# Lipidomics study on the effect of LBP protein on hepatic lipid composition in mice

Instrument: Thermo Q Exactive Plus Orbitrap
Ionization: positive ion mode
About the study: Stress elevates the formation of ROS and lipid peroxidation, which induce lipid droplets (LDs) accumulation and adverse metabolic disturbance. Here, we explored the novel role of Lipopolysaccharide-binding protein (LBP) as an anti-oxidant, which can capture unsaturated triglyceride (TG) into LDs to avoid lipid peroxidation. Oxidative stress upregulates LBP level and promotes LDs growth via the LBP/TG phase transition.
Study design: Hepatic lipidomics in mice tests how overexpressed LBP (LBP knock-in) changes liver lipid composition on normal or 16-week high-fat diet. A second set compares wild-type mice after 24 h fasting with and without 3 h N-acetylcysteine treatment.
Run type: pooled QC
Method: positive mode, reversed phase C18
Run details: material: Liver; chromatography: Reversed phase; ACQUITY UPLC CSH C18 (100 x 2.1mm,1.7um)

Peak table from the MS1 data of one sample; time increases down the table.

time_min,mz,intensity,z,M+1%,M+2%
13.42,840.649,4.0e5,-,-,-
13.42,764.578,3.7e5,-,-,-
13.44,803.704,3.3e6,1,50,12
13.44,825.687,6.8e5,-,-,-
13.44,760.625,5.6e5,1,63,-
13.47,656.599,6.0e6,1,44,-
13.47,634.617,5.2e6,1,48,12
13.47,616.606,2.1e6,1,48,20
13.47,841.720,1.4e6,1,57,-
13.49,996.737,1.5e6,1,75,-
13.49,603.536,6.8e5,1,34,-
13.49,721.579,3.6e5,-,-,-
13.51,269.228,8.1e6,1,20,-
13.51,614.575,2.4e6,1,41,-
13.51,974.754,2.4e6,1,56,23
13.51,765.526,2.3e6,1,59,21
13.51,771.610,2.3e6,-,-,-
13.51,1216.072,2.0e6,-,-,-
13.51,844.683,1.9e6,1,55,-
13.51,579.538,1.3e6,1,47,-
13.51,635.505,1.3e6,-,-,-
13.51,1023.700,1.1e6,1,62,-
13.51,1051.734,8.6e5,-,-,-
13.51,1242.088,8.3e5,-,-,-
13.51,787.626,7.6e5,1,67,-
13.51,863.705,3.5e5,1,43,-
13.51,467.318,3.5e5,-,-,-
13.51,785.629,3.3e5,-,-,-
13.53,894.699,4.9e6,1,59,17
13.53,1046.778,2.2e6,1,58,-
13.53,1018.746,1.7e6,1,68,21
13.53,916.681,1.3e6,1,44,-
13.53,695.562,5.7e5,-,-,-
13.53,973.662,5.7e5,-,-,-
13.53,866.663,5.1e5,1,74,107
13.56,671.562,6.9e6,1,46,10
13.56,905.673,3.5e6,1,59,16
13.56,838.188,3.0e6,1,21,-
13.56,1434.226,1.6e6,1,86,-
13.56,690.606,1.1e6,1,41,-
